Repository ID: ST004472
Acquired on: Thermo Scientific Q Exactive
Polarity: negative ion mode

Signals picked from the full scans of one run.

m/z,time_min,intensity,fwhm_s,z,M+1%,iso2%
180.037,15.60,3.7e5,6,-,-,-
118.051,15.60,2.3e5,13,-,-,-
185.076,15.60,2.1e5,5,-,-,-
236.065,15.60,1.9e5,11,-,-,-
265.075,15.60,1.8e5,3,-,-,-
137.027,15.60,1.4e5,7,-,-,-
181.087,15.60,1.3e5,8,-,-,-
203.032,15.60,1.1e5,6,-,-,-
267.090,15.60,1.0e5,3,-,-,-
331.000,15.60,9.5e4,9,-,-,-
245.097,15.60,8.3e4,3,-,-,-
156.998,15.60,7.9e4,6,-,-,-
463.969,15.60,7.7e4,3,-,-,-
524.966,15.60,7.2e4,5,-,-,-
786.921,15.60,5.7e4,5,-,-,-
101.010,15.60,5.7e4,2,-,-,-
105.989,15.61,3.9e5,3,-,-,-
141.966,15.61,2.3e5,6,-,-,-
104.035,15.61,1.5e5,3,-,-,-
227.005,15.61,1.4e5,6,-,-,-
141.054,15.61,9.6e4,10,-,-,-
239.040,15.61,8.2e4,2,-,-,-
262.877,15.61,7.8e4,5,-,-,-
221.155,15.61,7.1e4,2,-,-,-
411.983,15.61,6.8e4,5,-,-,-
140.009,15.61,6.3e4,7,-,-,-
166.983,15.62,3.5e5,7,-,-,-
196.994,15.62,3.2e5,7,-,-,-
434.948,15.62,2.2e5,11,-,-,-
129.092,15.62,1.3e5,37,-,-,-
278.986,15.62,1.2e5,5,-,-,-
235.181,15.62,1.0e5,7,-,-,-
146.024,15.62,9.9e4,32,-,-,-
140.987,15.62,9.7e4,5,-,-,-
92.034,15.62,8.6e4,5,-,-,-
344.812,15.62,7.6e4,4,-,-,-
113.993,15.62,5.4e4,8,-,-,-
114.936,15.63,4.2e5,3,-,-,-
138.019,15.63,2.3e5,10,-,-,-
260.998,15.63,2.3e5,23,-,-,-
224.999,15.63,1.2e5,12,-,-,-
85.029,15.63,7.9e4,9,-,-,-
494.969,15.63,7.7e4,7,-,-,-
200.023,15.63,7.0e4,4,-,-,-
157.994,15.63,6.8e4,9,-,-,-
330.988,15.63,6.1e4,6,-,-,-
344.958,15.63,5.7e4,4,-,-,-
166.993,15.63,5.2e4,9,-,-,-
257.015,15.63,4.7e4,3,-,-,-
197.994,15.63,4.5e4,6,-,-,-
115.040,15.64,3.6e5,12,-,-,-
104.035,15.64,1.4e5,7,-,-,-
258.986,15.64,1.2e5,15,-,-,-
147.946,15.65,1.3e5,13,-,-,-
149.944,15.65,6.6e4,10,-,-,-
262.955,15.65,6.2e4,14,-,-,-
340.990,15.65,4.7e4,8,-,-,-
205.974,15.65,4.4e4,3,-,-,-
313.171,15.66,6.2e4,4,-,-,-
556.943,15.66,5.8e4,6,-,-,-
176.044,15.66,4.9e4,2,-,-,-
347.990,15.66,4.6e4,6,-,-,-
242.994,15.66,4.1e4,2,-,-,-
224.165,15.67,3.6e5,9,1,15,-
101.981,15.67,3.3e5,2,-,-,-
278.000,15.67,2.0e5,4,-,-,-
232.979,15.67,9.6e4,8,-,-,-
355.977,15.67,8.3e4,2,-,-,-
293.999,15.67,6.7e4,6,-,-,-
173.957,15.67,5.6e4,3,-,-,-
320.047,15.67,5.5e4,2,-,-,-
162.940,15.67,4.6e4,5,-,-,-
154.947,15.68,2.5e5,8,-,-,-
235.953,15.68,2.1e5,6,-,-,-
352.945,15.68,1.9e5,20,-,-,-
299.006,15.68,1.3e5,28,-,-,-
313.931,15.68,1.3e5,3,-,-,-
147.962,15.68,7.6e4,6,-,-,-
130.060,15.68,6.5e4,5,-,-,-
365.031,15.68,4.8e4,5,-,-,-
248.072,15.68,4.3e4,6,-,-,-
135.945,15.68,4.1e4,8,-,-,-
140.999,15.69,2.0e5,5,-,-,-
99.038,15.69,1.0e5,7,-,-,-
196.073,15.69,5.9e4,5,-,-,-
119.947,15.69,4.8e4,4,-,-,-
140.910,15.69,4.7e4,7,-,-,-
82.003,15.70,6.5e4,2,-,-,-
74.024,15.70,6.4e4,57,-,-,-
622.915,15.70,5.5e4,7,-,-,-
283.023,15.70,4.6e4,3,-,-,-
101.981,15.71,3.3e5,5,-,-,-
132.923,15.71,1.1e5,9,-,-,-
232.924,15.71,4.8e4,4,-,-,-
474.940,15.71,4.7e4,13,-,-,-
176.983,15.72,4.5e5,23,-,-,-
255.233,15.72,1.8e5,56,-,-,-
148.970,15.72,1.2e5,5,-,-,-
180.932,15.72,6.3e4,5,-,-,-
137.024,15.72,6.0e4,30,-,-,-
128.045,15.72,5.7e4,5,-,-,-
103.956,15.72,4.1e4,13,-,-,-
236.952,15.73,3.1e5,4,-,-,-
270.942,15.73,1.8e5,46,-,-,-
160.935,15.73,1.7e5,5,-,-,-
159.939,15.73,1.1e5,5,-,-,-
158.989,15.73,9.8e4,42,-,-,-
135.971,15.73,8.9e4,9,-,-,-
392.938,15.73,5.4e4,23,-,-,-
174.934,15.73,4.8e4,10,-,-,-
136.052,15.73,4.8e4,9,-,-,-
134.973,15.73,4.5e4,16,-,-,-
540.912,15.73,4.2e4,7,-,-,-
117.928,15.74,2.6e5,9,1,11,-
99.926,15.74,2.0e5,5,-,-,-
85.999,15.74,1.9e5,7,-,-,-
114.934,15.74,1.3e5,5,-,-,-
115.920,15.74,1.3e5,12,-,-,-
162.960,15.74,9.8e4,43,-,-,-
195.905,15.74,9.3e4,3,-,-,-
118.927,15.74,7.4e4,6,-,-,-
156.944,15.74,5.3e4,3,-,-,-
237.952,15.74,5.3e4,3,-,-,-
192.911,15.74,4.3e4,2,-,-,-
389.291,15.74,4.0e4,7,-,-,-
76.970,15.75,1.2e5,21,-,-,-
188.939,15.76,8.0e4,22,-,-,-
141.044,15.76,6.0e4,5,-,-,-
183.069,15.76,5.0e4,17,-,-,-
113.024,15.76,4.8e4,5,-,-,-
141.124,15.76,4.4e4,6,-,-,-
140.998,15.77,1.4e5,9,-,-,-
126.859,15.78,5.8e4,15,-,-,-
130.060,15.78,4.4e4,2,-,-,-
98.975,15.78,9.3e4,8,-,-,-
125.900,15.79,2.7e5,60,-,-,-
283.264,15.79,8.3e4,38,-,-,-
352.006,15.79,4.7e4,20,-,-,-
100.985,15.80,1.3e5,38,-,-,-
85.999,15.83,2.2e5,6,-,-,-
77.015,15.83,4.7e4,5,-,-,-
256.995,15.84,4.2e4,46,-,-,-
101.024,15.85,1.4e5,21,-,-,-
186.103,15.85,1.0e5,45,-,-,-
116.934,15.86,4.3e5,100,1,3,-
458.909,15.86,4.5e4,34,-,-,-
104.035,15.87,1.0e5,27,-,-,-
141.073,15.87,5.2e4,3,-,-,-
143.991,15.88,3.3e5,5,-,-,-
144.975,15.88,8.3e4,39,-,-,-
77.015,15.89,5.3e4,4,-,-,-
141.029,15.90,1.3e5,5,-,-,-
125.899,15.91,2.0e5,60,-,-,-
77.015,15.93,5.0e4,4,-,-,-
147.022,15.94,5.3e4,5,-,-,-
140.992,15.94,5.0e4,3,-,-,-
127.897,15.96,9.8e4,62,-,-,-
310.935,15.97,8.6e4,44,-,-,-
103.022,15.97,4.1e4,52,-,-,-
143.991,15.98,3.1e5,63,1,4,-
188.905,16.01,6.3e4,35,-,-,-
400.868,16.03,5.1e4,27,-,-,-
228.932,16.04,7.8e4,50,-,-,-
294.903,16.04,6.3e4,35,-,-,-
155.065,16.04,5.1e4,9,-,-,-
147.022,16.07,6.1e4,11,-,-,-
365.051,16.09,8.3e4,89,-,-,-
376.907,16.09,5.2e4,35,-,-,-
334.896,16.09,4.6e4,35,-,-,-
145.970,16.10,8.0e4,76,-,-,-
145.050,16.10,4.1e4,30,-,-,-
162.893,16.11,5.5e4,34,-,-,-
131.035,16.12,6.4e4,98,-,-,-
146.909,16.12,5.6e4,13,-,-,-
155.065,16.13,4.7e4,2,-,-,-
211.882,16.14,6.3e4,29,-,-,-
147.022,16.20,6.0e4,12,-,-,-
215.837,16.21,1.5e5,69,-,-,-
104.035,16.23,7.9e4,3,-,-,-
96.960,16.23,7.8e4,74,-,-,-
136.892,16.25,1.6e5,28,-,-,-
195.906,16.26,9.3e4,17,-,-,-
104.035,16.26,7.8e4,4,-,-,-
272.883,16.27,7.1e4,16,-,-,-
217.836,16.27,6.0e4,74,-,-,-
146.908,16.27,5.9e4,9,-,-,-
135.895,16.27,5.8e4,27,-,-,-
236.953,16.28,3.0e5,14,-,-,-
155.065,16.28,5.2e4,9,-,-,-
116.972,16.31,5.2e4,32,-,-,-
140.963,16.32,4.0e5,4,-,-,-
98.972,16.32,1.4e5,27,-,-,-
241.012,16.32,4.9e4,65,-,-,-
147.022,16.35,4.4e4,3,-,-,-
141.070,16.40,3.3e5,5,-,-,-
155.065,16.42,6.4e4,9,-,-,-
104.035,16.44,8.0e4,30,-,-,-
140.964,16.45,2.8e5,9,-,-,-
239.040,16.45,1.9e5,21,1,7,-
270.003,16.51,3.1e5,109,-,-,-
141.070,16.51,2.7e5,6,-,-,-
140.963,16.59,2.2e5,3,-,-,-
155.065,16.63,6.1e4,8,-,-,-
271.998,16.64,1.1e5,112,-,-,-
147.023,16.65,5.2e4,12,-,-,-
140.964,16.67,2.1e5,3,-,-,-
140.964,16.69,1.9e5,3,-,-,-
77.015,16.71,5.7e4,134,-,-,-
156.998,16.75,9.5e4,61,-,-,-
76.970,16.76,1.2e5,52,-,-,-
140.963,16.79,2.0e5,7,-,-,-
146.908,16.80,5.7e4,17,-,-,-
141.070,16.81,1.7e5,8,-,-,-
282.958,16.81,4.4e4,53,-,-,-
104.035,16.84,6.6e4,27,-,-,-
147.022,16.84,5.9e4,11,-,-,-
141.070,16.86,1.6e5,11,-,-,-
155.065,16.89,6.9e4,14,-,-,-
147.023,16.89,5.1e4,3,-,-,-
155.065,16.94,5.9e4,5,-,-,-
155.065,17.00,6.2e4,14,-,-,-
211.882,17.00,4.9e4,43,-,-,-
140.963,17.03,1.5e5,3,1,4,-
141.070,17.08,1.4e5,3,-,-,-
147.023,17.08,5.9e4,16,-,-,-
154.941,17.11,4.1e4,5,-,-,-
146.908,17.14,5.3e4,5,-,-,-
260.976,17.14,4.2e4,50,-,-,-
141.070,17.15,1.2e5,6,-,-,-
154.940,17.19,4.1e4,6,-,-,-
140.963,17.20,1.3e5,3,-,-,-
146.909,17.20,5.3e4,7,-,-,-
141.070,17.23,1.3e5,13,-,-,-
147.022,17.23,5.6e4,3,-,-,-
272.883,17.31,6.1e4,57,-,-,-
146.909,17.32,5.1e4,13,-,-,-
154.941,17.32,4.0e4,14,-,-,-
140.964,17.33,1.2e5,9,-,-,-
155.065,17.41,5.8e4,13,-,-,-
141.070,17.44,1.1e5,13,-,-,-
104.035,17.45,4.2e4,10,-,-,-
195.086,17.48,7.7e4,38,-,-,-
154.939,17.51,4.5e4,10,-,-,-
196.994,17.53,2.0e5,87,-,-,-
178.059,17.53,4.7e4,34,-,-,-
255.107,17.54,2.8e5,35,-,-,-
76.970,17.55,1.7e5,121,-,-,-
156.998,17.56,1.2e5,52,-,-,-
145.153,17.57,1.8e5,7,-,-,-
258.082,17.57,1.1e5,31,1,7,-
156.078,17.58,2.1e5,37,-,-,-
369.198,17.58,5.4e4,26,-,-,-
93.046,17.59,4.2e4,35,-,-,-
145.154,17.60,1.8e5,2,-,-,-
145.043,17.60,1.4e5,3,-,-,-
141.071,17.60,9.9e4,4,-,-,-
140.964,17.60,8.3e4,3,-,-,-
187.128,17.61,8.9e4,26,-,-,-
217.058,17.62,1.2e5,39,-,-,-
174.101,17.65,1.2e5,33,-,-,-
145.154,17.66,2.0e5,4,1,7,-
141.070,17.66,1.0e5,7,-,-,-
173.176,17.66,9.4e4,18,-,-,-
185.090,17.67,5.0e4,31,-,-,-
146.095,17.68,1.2e5,30,-,-,-
155.065,17.68,7.7e4,4,-,-,-
227.101,17.69,3.3e5,33,1,9,-
230.076,17.69,1.5e5,28,-,-,-
156.998,17.69,1.2e5,6,-,-,-
241.086,17.69,9.9e4,31,-,-,-
271.081,17.69,5.2e4,65,-,-,-
248.072,17.69,5.2e4,46,-,-,-
347.216,17.70,4.5e4,26,-,-,-
320.047,17.71,1.4e5,78,-,-,-
140.963,17.71,1.0e5,5,-,-,-
173.031,17.71,9.3e4,11,-,-,-
341.192,17.71,7.4e4,24,1,14,-
131.035,17.71,6.7e4,3,-,-,-
319.063,17.71,6.6e4,35,-,-,-
154.940,17.71,4.5e4,12,-,-,-
141.071,17.72,8.1e4,5,-,-,-
155.065,17.72,7.7e4,8,-,-,-
147.102,17.72,7.1e4,28,-,-,-
104.035,17.72,5.1e4,22,-,-,-
145.154,17.73,1.9e5,6,-,-,-
236.100,17.77,6.2e4,39,-,-,-
156.998,17.78,1.2e5,3,-,-,-
398.123,17.78,4.2e4,38,-,-,-
156.998,17.82,1.1e5,4,-,-,-
293.063,17.83,6.3e4,62,-,-,-
145.154,17.86,1.7e5,5,-,-,-
147.022,17.86,4.0e4,13,-,-,-
145.043,17.90,1.6e5,9,-,-,-
140.964,17.90,9.0e4,9,-,-,-
173.032,17.90,7.3e4,9,-,-,-
154.941,17.90,4.2e4,22,-,-,-
156.998,17.91,1.1e5,5,-,-,-
173.177,17.91,5.0e4,8,-,-,-
140.963,17.98,8.5e4,8,-,-,-
145.042,17.99,1.1e5,9,-,-,-
173.031,17.99,5.1e4,9,-,-,-
154.940,17.99,4.1e4,10,-,-,-
97.000,18.01,4.3e4,8,-,-,-
141.071,18.05,6.6e4,3,-,-,-
145.153,18.12,9.1e4,11,1,7,-
265.057,18.12,8.1e4,69,-,-,-
141.070,18.12,8.0e4,8,-,-,-
140.964,18.19,7.2e4,3,-,-,-
154.940,18.19,4.0e4,6,-,-,-
96.939,18.20,5.7e4,16,-,-,-
355.978,18.23,6.6e4,103,-,-,-
279.997,18.33,4.5e4,99,-,-,-
77.015,18.34,4.9e4,21,-,-,-
141.070,18.37,7.2e4,16,-,-,-
97.000,18.37,6.8e4,17,-,-,-
96.939,18.40,7.1e4,7,-,-,-
140.963,18.40,6.7e4,9,-,-,-
279.000,18.40,5.2e4,99,-,-,-
154.940,18.40,4.0e4,11,-,-,-
145.043,18.43,5.5e4,2,-,-,-
145.154,18.49,4.4e4,9,-,-,-
141.071,18.50,6.0e4,10,-,-,-
96.939,18.51,7.6e4,11,-,-,-
140.964,18.51,6.2e4,12,-,-,-
156.998,18.56,1.1e5,55,-,-,-
154.940,18.57,4.0e4,12,-,-,-
214.131,18.63,4.8e4,13,-,-,-
97.000,18.67,8.1e4,9,-,-,-
141.070,18.67,5.9e4,8,-,-,-
96.960,18.68,4.0e4,5,-,-,-
96.939,18.72,8.0e4,4,-,-,-
154.940,18.77,4.0e4,23,-,-,-
141.071,18.79,4.7e4,3,-,-,-
140.963,18.81,5.2e4,15,-,-,-
96.960,18.84,4.7e4,9,-,-,-
96.939,18.87,9.1e4,12,-,-,-
96.960,18.87,4.8e4,6,-,-,-
76.970,18.90,1.3e5,10,-,-,-
140.963,18.96,5.1e4,4,-,-,-
